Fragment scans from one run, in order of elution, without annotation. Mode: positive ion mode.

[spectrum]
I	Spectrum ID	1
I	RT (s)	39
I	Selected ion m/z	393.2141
| mz | I |
| :-: | :-: |
| 393.2131 | 999 |
| 309.1550 | 111 |
| 347.1902 | 68 |
| 247.9338 | 67 |
| 194.0100 | 58 |
| 303.1972 | 54 |
| 125.9970 | 53 |
| 329.1760 | 51 |
| 257.0915 | 47 |
| 144.9653 | 46 |
| 337.2033 | 45 |
| 327.1609 | 45 |
| 295.0002 | 44 |
| 307.1299 | 43 |
| 340.8535 | 43 |
| 100.9711 | 40 |
| 312.1974 | 40 |
| 278.8731 | 40 |
| 352.9122 | 40 |
| 149.0248 | 39 |
| 274.9325 | 37 |

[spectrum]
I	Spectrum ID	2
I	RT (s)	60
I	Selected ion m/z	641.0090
| mz | I |
| :-: | :-: |
| 602.0248 | 999 |
| 603.0245 | 118 |
| 582.0261 | 91 |
| 540.0037 | 90 |
| 518.0071 | 82 |
| 641.0184 | 72 |
| 562.0182 | 63 |
| 619.9634 | 63 |
| 123.9984 | 58 |
| 538.0005 | 58 |
| 542.0032 | 58 |
| 617.9608 | 56 |
| 413.9711 | 47 |
| 337.1985 | 46 |
| 389.9881 | 46 |
| 414.9637 | 45 |
| 622.0418 | 41 |
| 272.0936 | 40 |
| 393.9726 | 39 |
| 637.9810 | 39 |
| 391.9747 | 39 |
| 331.9868 | 38 |

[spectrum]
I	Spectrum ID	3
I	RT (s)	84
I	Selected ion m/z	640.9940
| mz | I |
| :-: | :-: |
| 602.0261 | 999 |
| 603.0266 | 162 |
| 540.0107 | 135 |
| 582.0235 | 135 |
| 518.0058 | 113 |
| 640.9936 | 70 |
| 617.9623 | 59 |
| 455.9925 | 47 |
| 453.9948 | 44 |
| 290.9767 | 40 |
| 520.9937 | 40 |
| 583.0095 | 39 |
| 537.9992 | 38 |
| 622.0333 | 36 |
| 247.9281 | 35 |
| 306.9435 | 35 |
| 327.9631 | 35 |
| 562.0591 | 35 |
| 604.0423 | 34 |
| 272.9355 | 34 |
| 352.9560 | 34 |
| 498.0041 | 34 |

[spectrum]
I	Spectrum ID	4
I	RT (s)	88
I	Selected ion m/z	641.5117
| mz | I |
| :-: | :-: |
| 602.0251 | 999 |
| 582.0221 | 223 |
| 603.0176 | 142 |
| 518.0073 | 116 |
| 477.9912 | 77 |
| 539.9948 | 65 |
| 617.9518 | 64 |
| 339.2215 | 61 |
| 541.0071 | 60 |
| 639.9998 | 55 |
| 601.9496 | 55 |
| 393.9643 | 52 |
| 537.9975 | 51 |
| 622.0452 | 51 |
| 248.9790 | 50 |
| 637.9752 | 49 |
| 619.9850 | 48 |
| 373.9787 | 47 |
| 321.2110 | 47 |
| 542.0148 | 47 |
| 562.0201 | 47 |
| 337.2065 | 46 |

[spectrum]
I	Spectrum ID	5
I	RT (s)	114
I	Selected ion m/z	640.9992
| mz | I |
| :-: | :-: |
| 602.0239 | 999 |
| 582.0129 | 194 |
| 603.0324 | 119 |
| 538.0221 | 101 |
| 518.0080 | 99 |
| 540.0060 | 90 |
| 637.9720 | 69 |
| 393.9695 | 67 |
| 562.0001 | 64 |
| 245.1500 | 61 |
| 435.9875 | 58 |
| 601.9332 | 57 |
| 387.2373 | 51 |
| 524.6611 | 51 |
| 540.9705 | 48 |
| 287.9415 | 43 |
| 310.0022 | 42 |
| 583.0401 | 41 |
| 288.9228 | 40 |
| 542.0082 | 40 |
| 248.9524 | 39 |
| 597.9749 | 39 |

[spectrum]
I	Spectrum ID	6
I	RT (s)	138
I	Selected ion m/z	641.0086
| mz | I |
| :-: | :-: |
| 602.0214 | 999 |
| 603.0170 | 157 |
| 517.9911 | 135 |
| 582.0229 | 128 |
| 562.0165 | 121 |
| 637.9600 | 88 |
| 373.9580 | 69 |
| 435.9890 | 68 |
| 519.0090 | 68 |
| 501.9824 | 58 |
| 246.9861 | 55 |
| 455.9915 | 54 |
| 619.9717 | 48 |
| 448.7404 | 47 |
| 599.9397 | 47 |
| 600.3281 | 45 |
| 357.2261 | 44 |
| 597.9614 | 44 |
| 123.9943 | 44 |
| 601.9540 | 43 |
| 154.9929 | 42 |
| 290.0165 | 42 |

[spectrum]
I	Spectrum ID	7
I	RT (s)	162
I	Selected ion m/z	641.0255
| mz | I |
| :-: | :-: |
| 602.0251 | 999 |
| 603.0191 | 253 |
| 582.0181 | 176 |
| 540.0033 | 120 |
| 518.0042 | 90 |
| 455.9840 | 83 |
| 631.0046 | 78 |
| 562.0097 | 75 |
| 393.9729 | 68 |
| 521.9851 | 67 |
| 499.9957 | 59 |
| 622.0358 | 59 |
| 435.9778 | 55 |
| 537.9988 | 55 |
| 477.9875 | 54 |
| 254.9316 | 52 |
| 311.9461 | 52 |
| 99.9985 | 50 |
| 542.0182 | 49 |
| 339.2242 | 48 |
| 337.1962 | 47 |
| 617.9533 | 47 |

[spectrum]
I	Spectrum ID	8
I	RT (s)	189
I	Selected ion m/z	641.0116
| mz | I |
| :-: | :-: |
| 602.0204 | 999 |
| 582.0147 | 135 |
| 518.0109 | 132 |
| 603.0251 | 129 |
| 542.0088 | 101 |
| 617.9858 | 84 |
| 540.0172 | 82 |
| 543.0118 | 77 |
| 562.9955 | 76 |
| 300.9882 | 69 |
| 520.0130 | 68 |
| 602.9747 | 63 |
| 522.0098 | 60 |
| 538.0082 | 59 |
| 634.8180 | 59 |
| 448.8333 | 58 |
| 373.9651 | 58 |
| 637.9981 | 55 |
| 226.1188 | 53 |
| 375.1601 | 53 |
| 439.9660 | 51 |
| 490.9384 | 50 |

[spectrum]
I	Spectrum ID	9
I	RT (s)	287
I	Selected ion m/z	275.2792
| mz | I |
| :-: | :-: |
| 256.2640 | 999 |
| 275.2777 | 880 |
| 106.0880 | 466 |
| 257.2643 | 269 |
| 256.2223 | 178 |
| 212.2374 | 175 |
| 88.0773 | 170 |
| 230.2479 | 167 |
| 102.0909 | 150 |
| 165.9004 | 141 |
| 201.9259 | 121 |
| 166.8578 | 104 |
| 185.9304 | 97 |

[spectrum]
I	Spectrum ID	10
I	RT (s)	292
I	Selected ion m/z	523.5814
| mz | I |
| :-: | :-: |
| 105.0716 | 999 |
| 409.1629 | 675 |
| 203.0232 | 353 |
| 110.9774 | 227 |
| 177.0119 | 213 |
| 162.9928 | 212 |
| 410.1676 | 193 |
| 269.0769 | 185 |
| 216.9795 | 173 |
| 411.1643 | 163 |
| 122.0664 | 154 |
| 245.0480 | 154 |
| 425.1273 | 154 |
| 161.0107 | 152 |
| 163.0699 | 152 |
| 313.2056 | 152 |
| 106.0724 | 151 |
| 140.0291 | 146 |
| 455.9654 | 146 |
| 289.1042 | 145 |
| 439.3726 | 145 |
| 124.9904 | 140 |

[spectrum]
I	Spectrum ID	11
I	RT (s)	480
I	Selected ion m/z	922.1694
| mz | I |
| :-: | :-: |
| 301.1411 | 999 |
| 302.1422 | 133 |
| 644.0148 | 57 |
| 299.8671 | 27 |
| 622.0298 | 26 |
| 219.0824 | 26 |
| 790.0135 | 25 |
| 301.0726 | 23 |
| 800.8679 | 22 |
| 797.0526 | 22 |

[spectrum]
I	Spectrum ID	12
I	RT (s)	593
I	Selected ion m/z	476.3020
| mz | I |
| :-: | :-: |
| 251.0462 | 999 |
| 307.1102 | 746 |
| 363.1707 | 310 |
| 308.1148 | 190 |
| 364.1679 | 119 |
| 252.0507 | 110 |
| 309.1200 | 55 |
| 202.0166 | 54 |
| 419.2374 | 51 |
| 325.1144 | 43 |
| 229.0744 | 42 |
| 307.0594 | 41 |
| 252.0169 | 39 |
| 250.9984 | 37 |
| 319.0524 | 37 |
| 331.2254 | 36 |
| 347.1460 | 36 |
| 365.1807 | 36 |
| 188.9145 | 34 |
| 147.1186 | 34 |
| 209.8909 | 33 |
| 438.7718 | 33 |

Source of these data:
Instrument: maXis
Study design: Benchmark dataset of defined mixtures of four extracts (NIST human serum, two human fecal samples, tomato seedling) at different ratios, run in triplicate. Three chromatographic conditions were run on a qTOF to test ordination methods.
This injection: run type: blank
Study: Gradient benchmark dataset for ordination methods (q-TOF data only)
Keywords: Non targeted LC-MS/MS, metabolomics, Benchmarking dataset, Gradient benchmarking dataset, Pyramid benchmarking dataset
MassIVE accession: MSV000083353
